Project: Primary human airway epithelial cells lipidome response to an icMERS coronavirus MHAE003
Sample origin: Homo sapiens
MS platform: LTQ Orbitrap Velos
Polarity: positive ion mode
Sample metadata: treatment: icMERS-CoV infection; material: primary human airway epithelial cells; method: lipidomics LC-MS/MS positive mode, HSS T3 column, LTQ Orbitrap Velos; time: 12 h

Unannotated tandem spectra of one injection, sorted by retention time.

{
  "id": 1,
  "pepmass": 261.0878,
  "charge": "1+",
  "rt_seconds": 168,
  "peaks": [[244.1594,27],[243.1951,100],[242.2329,26],[233.2726,17],[229.1765,3],[226.2451,3],[224.1962,4],[219.2689,4],[217.2071,9],[216.1814,19],[215.1995,19],[214.2171,11],[205.2166,13],[203.2331,4],[201.2327,8],[200.2287,3],[198.2327,2],[191.1251,6],[189.2210,3],[177.2078,3],[171.1692,3],[160.0120,2],[155.1720,5],[146.1757,6],[142.1688,2],[137.0942,2],[132.0390,3],[112.1478,2]]
}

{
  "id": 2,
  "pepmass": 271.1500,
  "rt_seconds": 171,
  "peaks": [[253.3105,47],[251.3072,2],[239.3033,1],[235.2159,13],[225.8665,9],[225.1988,100],[223.2600,1],[215.1370,7],[211.2526,7],[208.2642,1],[198.1985,1],[197.1393,26],[195.2202,6],[183.2205,1],[179.1501,3],[169.1484,8],[165.2133,1],[161.1873,1],[158.1752,4],[153.1771,5],[141.1487,5],[121.1567,1]]
}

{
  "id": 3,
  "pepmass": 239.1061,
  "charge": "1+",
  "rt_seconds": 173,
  "peaks": [[224.0899,6],[223.2570,100],[221.2818,3],[195.1566,17],[181.1605,2],[180.1811,3],[177.2305,3],[156.1422,3],[88.9333,5]]
}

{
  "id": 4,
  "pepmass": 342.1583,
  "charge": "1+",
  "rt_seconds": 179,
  "peaks": [[326.1311,3],[325.2743,100],[324.3367,69],[314.3655,2],[310.3139,7],[307.3391,6],[297.3242,32],[296.3123,5],[287.0536,1],[286.2555,9],[285.2205,3],[284.3228,2],[283.3283,3],[279.2515,6],[269.2758,2],[260.2842,3],[241.2732,2],[240.2199,5],[239.2415,4],[214.0485,2],[213.1006,23],[212.2108,2],[197.2186,2],[194.8326,2],[184.1742,1],[176.9620,1],[172.1811,1],[123.1025,1]]
}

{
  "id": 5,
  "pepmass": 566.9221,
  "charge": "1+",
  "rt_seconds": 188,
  "peaks": [[558.9946,3],[558.2565,13],[555.1517,7],[551.4994,4],[550.5140,16],[549.5045,100],[548.4625,30],[546.8539,4],[545.4478,6],[544.0637,4],[536.4067,6],[535.3863,4],[531.4753,5],[526.8537,4],[526.0384,58],[523.5088,8],[522.6000,6],[521.4376,10],[507.4638,3],[504.5209,4],[503.5576,6],[493.4281,3],[485.4604,3],[467.4232,3],[463.4402,3],[426.4575,5],[422.8927,4],[415.3435,5]]
}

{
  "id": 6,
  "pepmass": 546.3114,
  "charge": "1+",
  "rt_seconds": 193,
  "peaks": [[538.0978,17],[537.3738,18],[529.4344,29],[528.5065,66],[527.7875,7],[523.6583,12],[511.5043,11],[510.5107,7],[502.5282,4],[501.4134,100],[500.4477,72],[499.3666,10],[493.3365,5],[483.4387,23],[479.4894,5],[477.4480,10],[469.3939,6],[465.3895,13],[459.4439,5],[458.4442,5],[443.4758,4],[425.4285,5],[412.4120,4],[383.0071,5],[195.2079,4],[139.1862,4],[137.1507,4],[113.1286,4]]
}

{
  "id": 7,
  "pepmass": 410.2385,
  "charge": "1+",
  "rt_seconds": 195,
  "peaks": [[393.2879,11],[392.3921,100],[378.4014,7],[377.3282,12],[375.1909,22],[365.3684,10],[347.2914,12],[329.1737,8],[227.2379,10],[195.2429,5],[181.0889,5],[179.2137,3],[169.1329,6],[165.1873,12],[157.1273,9],[155.0712,5],[141.0924,12],[139.0399,5],[131.0933,6],[125.0862,11],[123.1216,25],[115.1310,10],[113.0996,10],[109.1010,6],[101.1055,11],[99.0799,12],[97.0978,18],[95.1274,4]]
}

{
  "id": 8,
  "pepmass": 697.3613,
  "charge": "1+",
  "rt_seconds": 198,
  "peaks": [[688.7382,15],[681.5800,3],[680.7275,100],[679.6066,98],[637.4008,7],[636.6629,4],[615.2706,49],[533.2809,35],[532.2802,4]]
}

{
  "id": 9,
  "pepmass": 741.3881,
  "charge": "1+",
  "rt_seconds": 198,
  "peaks": [[732.9069,9],[724.6777,100],[723.7393,11],[659.2582,21],[577.1983,55],[515.2392,4]]
}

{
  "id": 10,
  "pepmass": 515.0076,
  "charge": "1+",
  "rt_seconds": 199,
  "peaks": [[268.9984,54],[186.9952,100],[104.9924,36]]
}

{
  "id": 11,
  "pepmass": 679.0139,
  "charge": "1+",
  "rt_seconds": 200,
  "peaks": [[351.0031,1],[268.9986,100],[186.9953,41],[104.9924,11]]
}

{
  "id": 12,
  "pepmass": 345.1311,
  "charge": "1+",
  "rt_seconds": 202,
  "peaks": [[345.1298,100],[329.1976,1],[315.0837,1],[285.1689,2],[271.1513,3],[271.0945,46],[268.9923,1],[263.0865,1],[262.9818,6],[255.1190,1],[213.1095,7],[213.0522,21],[211.0946,1],[199.0364,6],[197.0781,10],[197.0582,1],[195.0989,1],[183.0628,2],[181.0835,1],[179.0682,2],[155.0682,2],[154.0390,1],[153.0302,1],[140.9945,1],[139.0726,1],[137.0572,6],[123.0418,8],[104.9924,9]]
}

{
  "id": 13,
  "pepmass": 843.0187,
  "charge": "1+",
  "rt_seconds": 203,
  "peaks": [[834.3774,7],[826.8201,5],[825.8132,35],[812.9529,4],[783.4810,12],[781.8147,2],[767.6570,5],[763.3326,3],[761.7311,5],[761.1240,48],[755.7755,2],[746.3135,3],[745.3212,3],[743.3409,4],[680.7177,4],[679.1854,100],[657.6406,7],[625.6954,3],[597.2363,3],[595.6744,4],[587.5356,2],[579.0925,2],[573.5222,2],[551.4442,2],[539.0195,3],[517.3166,4],[515.2659,11],[199.1671,2]]
}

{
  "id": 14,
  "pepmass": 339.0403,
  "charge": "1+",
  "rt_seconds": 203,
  "peaks": [[321.2444,21],[320.2962,1],[295.2452,2],[282.1564,2],[281.2726,4],[279.3342,6],[258.1350,3],[257.1457,100],[251.3089,6],[242.0877,2],[223.2367,1],[219.7563,1],[217.2476,2],[209.1841,2],[207.1177,2],[175.1242,19],[151.1211,1],[139.0853,1]]
}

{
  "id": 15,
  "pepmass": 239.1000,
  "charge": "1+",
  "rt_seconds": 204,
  "peaks": [[225.0744,2],[223.1107,2],[222.2308,100],[221.2371,67],[207.9066,5],[207.1668,47],[206.2357,44],[194.2346,1],[193.2357,6],[182.1904,9],[181.1414,14],[179.1820,10],[176.0558,7],[167.1450,4],[164.1024,16],[163.1238,2],[161.1051,2],[157.0968,4],[151.1649,24],[137.0484,1],[126.0625,3],[124.1249,5],[123.1531,6],[120.1584,5],[111.1111,3],[109.1160,1],[97.1197,1],[89.0609,46]]
}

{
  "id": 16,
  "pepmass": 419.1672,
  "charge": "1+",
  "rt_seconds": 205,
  "peaks": [[401.4419,6],[389.3091,2],[387.2735,13],[385.4161,2],[361.2992,5],[346.0581,3],[345.2403,100],[331.1762,4],[327.2159,8],[313.2737,3],[311.2756,2],[287.2012,40],[285.2180,5],[273.2801,2],[272.2017,4],[271.1813,48],[269.2937,2],[255.2081,2],[227.1833,17],[213.1432,25],[211.1717,6],[203.1997,3],[197.1820,9],[194.9010,2],[175.1514,2],[153.1672,5],[137.1730,3],[123.0922,2]]
}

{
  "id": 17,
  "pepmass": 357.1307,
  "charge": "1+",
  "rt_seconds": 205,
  "peaks": [[357.1290,100],[332.3903,1],[283.0948,23],[269.1371,6],[265.1048,4],[225.0520,20],[223.0741,3],[211.0956,2],[209.0781,23],[199.0365,7],[197.0784,8],[191.0393,3],[144.9278,4],[140.1436,6],[137.0572,10],[135.0033,2],[128.9530,2],[123.0416,8],[106.9115,2],[91.9629,1]]
}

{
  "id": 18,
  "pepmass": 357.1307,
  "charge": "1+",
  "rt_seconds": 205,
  "peaks": [[348.8343,32],[339.3053,21],[328.1964,2],[327.2028,3],[325.3203,7],[314.9243,3],[310.2591,3],[299.2216,7],[297.1579,4],[284.2203,5],[283.2030,100],[282.2249,6],[269.2316,24],[268.3312,3],[251.3014,4],[240.1791,3],[227.1484,5],[225.1200,60],[223.2205,3],[211.2158,3],[210.2639,3],[209.2104,38],[199.0509,9],[197.2126,14],[169.1702,5],[138.1075,5],[137.1092,21],[123.0654,3]]
}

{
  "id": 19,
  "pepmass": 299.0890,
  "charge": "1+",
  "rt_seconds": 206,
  "peaks": [[296.0165,1],[283.1761,4],[282.1843,10],[281.2788,43],[280.3025,2],[272.1273,2],[271.3205,22],[259.2925,3],[255.1963,3],[251.2950,6],[249.2751,4],[241.9365,3],[226.1862,14],[225.2049,100],[224.2247,4],[216.2503,1],[198.1852,2],[196.0095,3],[171.1200,2],[170.0350,3],[140.9870,17],[140.0652,45],[124.1075,2],[92.0476,2]]
}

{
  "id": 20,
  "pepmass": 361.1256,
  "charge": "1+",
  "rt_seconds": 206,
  "peaks": [[344.3445,1],[343.3951,13],[331.2435,2],[330.2299,2],[329.3264,9],[317.0647,4],[316.3521,2],[315.1895,1],[313.2416,2],[288.1222,4],[287.1744,100],[286.0528,1],[273.2325,7],[271.2845,8],[269.2366,3],[255.2788,6],[253.3095,2],[243.0795,4],[239.0679,1],[229.1352,12],[213.9637,2],[213.1686,33],[199.2049,4],[153.0979,2],[141.0203,1],[139.1655,4],[137.0970,2],[109.0780,1]]
}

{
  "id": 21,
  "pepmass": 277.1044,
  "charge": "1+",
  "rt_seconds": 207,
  "peaks": [[265.1425,2],[260.2947,22],[259.3071,100],[245.2402,15],[233.2218,13],[230.1152,11],[221.1329,8],[189.2451,19],[180.9908,12],[173.9390,2],[165.1347,4],[163.1786,6],[159.1587,3],[157.0836,20],[156.2025,4],[140.1508,15],[139.1051,15],[121.1041,3]]
}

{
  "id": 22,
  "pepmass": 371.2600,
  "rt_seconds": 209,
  "peaks": [[355.2175,25],[353.4290,7],[327.1746,2],[311.3043,1],[297.2933,6],[283.3481,10],[265.2934,1],[259.2866,5],[255.3233,1],[253.2394,2],[251.2705,1],[241.2611,2],[221.2798,1],[211.1750,3],[209.1839,3],[205.1966,1],[171.9360,12],[171.2096,100],[123.1250,2]]
}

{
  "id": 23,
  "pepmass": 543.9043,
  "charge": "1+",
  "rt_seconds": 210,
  "peaks": [[535.8392,16],[527.4019,100],[526.2990,93],[525.4765,97],[513.8780,14],[512.6163,11],[511.7131,15],[500.3606,32],[499.4801,44],[498.7095,28],[496.5547,12],[484.3555,10],[481.4470,19],[469.4247,27],[458.1350,22],[455.4767,30],[451.3777,13],[446.4419,25],[437.4122,14],[424.3548,16],[417.5083,13],[415.3612,13],[398.1493,13],[397.3047,29],[383.4186,15],[375.3050,50],[356.4059,22],[339.4101,14]]
}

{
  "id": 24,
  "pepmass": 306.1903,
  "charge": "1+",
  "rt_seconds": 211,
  "peaks": [[290.8704,13],[289.3056,35],[287.3545,10],[275.2725,22],[274.1601,12],[271.2424,15],[266.7964,14],[261.3166,34],[249.2563,7],[248.2062,9],[243.2685,100],[234.2289,9],[232.2535,33],[218.2180,9],[216.0880,9],[215.1567,9],[207.1310,8],[186.2175,9],[177.2182,20],[167.9408,5],[166.9786,6],[165.1864,7],[158.1498,47],[150.1794,20],[137.8985,9],[132.0838,9],[123.1459,6],[115.1006,23]]
}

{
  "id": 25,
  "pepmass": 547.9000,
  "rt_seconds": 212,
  "peaks": [[539.4716,19],[531.2700,100],[530.2502,85],[529.5688,71],[522.7730,19],[515.6089,34],[512.7299,32],[504.3545,26],[503.3955,35],[490.5609,22],[473.5047,55],[463.3322,21],[455.4304,31],[450.9292,20],[415.4320,64],[403.3716,23],[399.4851,26],[383.2935,22],[375.2797,19],[355.3596,25],[341.3336,43],[325.2256,22],[315.3334,19],[313.2610,19],[283.2332,20],[271.2622,27],[267.2663,20],[207.0800,18]]
}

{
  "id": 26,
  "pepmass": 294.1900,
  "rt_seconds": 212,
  "peaks": [[279.3020,4],[277.2181,18],[276.3019,100],[275.1015,3],[266.7639,5],[252.2657,6],[251.2455,9],[250.1634,15],[238.2461,13],[237.2506,13],[236.1341,8],[231.2473,36],[220.1944,19],[213.1761,8],[212.0472,3],[203.1502,8],[181.8287,4],[181.1793,15],[172.9959,3],[167.9792,7],[158.1624,16],[147.9887,10],[133.1371,2],[128.1206,9],[123.1036,19],[99.0308,8]]
}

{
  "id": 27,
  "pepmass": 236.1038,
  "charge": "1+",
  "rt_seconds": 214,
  "peaks": [[219.8278,10],[219.2137,100],[217.2420,4],[201.2076,1],[194.1728,2],[178.2234,4],[176.1202,1],[152.1816,2],[150.1470,1],[97.1243,12]]
}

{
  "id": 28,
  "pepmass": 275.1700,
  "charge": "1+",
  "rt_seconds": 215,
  "peaks": [[263.0122,6],[259.0942,9],[258.2856,31],[257.3188,100],[256.2679,8],[247.3012,16],[245.2018,7],[233.9506,6],[231.2580,8],[229.1534,13],[227.1444,4],[217.2512,10],[216.2515,6],[215.2279,12],[213.1862,5],[205.2576,3],[198.0539,3],[171.1577,16],[167.1154,3],[165.2157,2],[157.9224,4],[155.1754,4],[151.1941,3],[149.1958,12],[146.0829,3],[143.9688,6],[111.0705,3],[107.0768,12]]
}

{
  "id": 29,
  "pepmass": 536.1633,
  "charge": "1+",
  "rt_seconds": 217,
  "peaks": [[503.1063,2],[415.0364,39],[359.0283,16],[355.0697,2],[344.9761,24],[341.0177,7],[326.9654,3],[299.0617,100],[297.0815,2],[283.0301,1],[281.0510,54],[239.0948,7],[225.0430,4],[223.0634,9],[221.0841,11],[167.0554,20],[149.0448,49]]
}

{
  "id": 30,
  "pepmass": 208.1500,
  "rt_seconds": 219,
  "peaks": [[190.2281,99],[180.2271,100],[165.1855,25],[162.2073,27],[161.0909,19],[148.0804,7],[146.1513,37],[138.0571,7],[120.9318,5],[105.0154,7],[94.0752,12],[81.0128,5],[73.1030,5]]
}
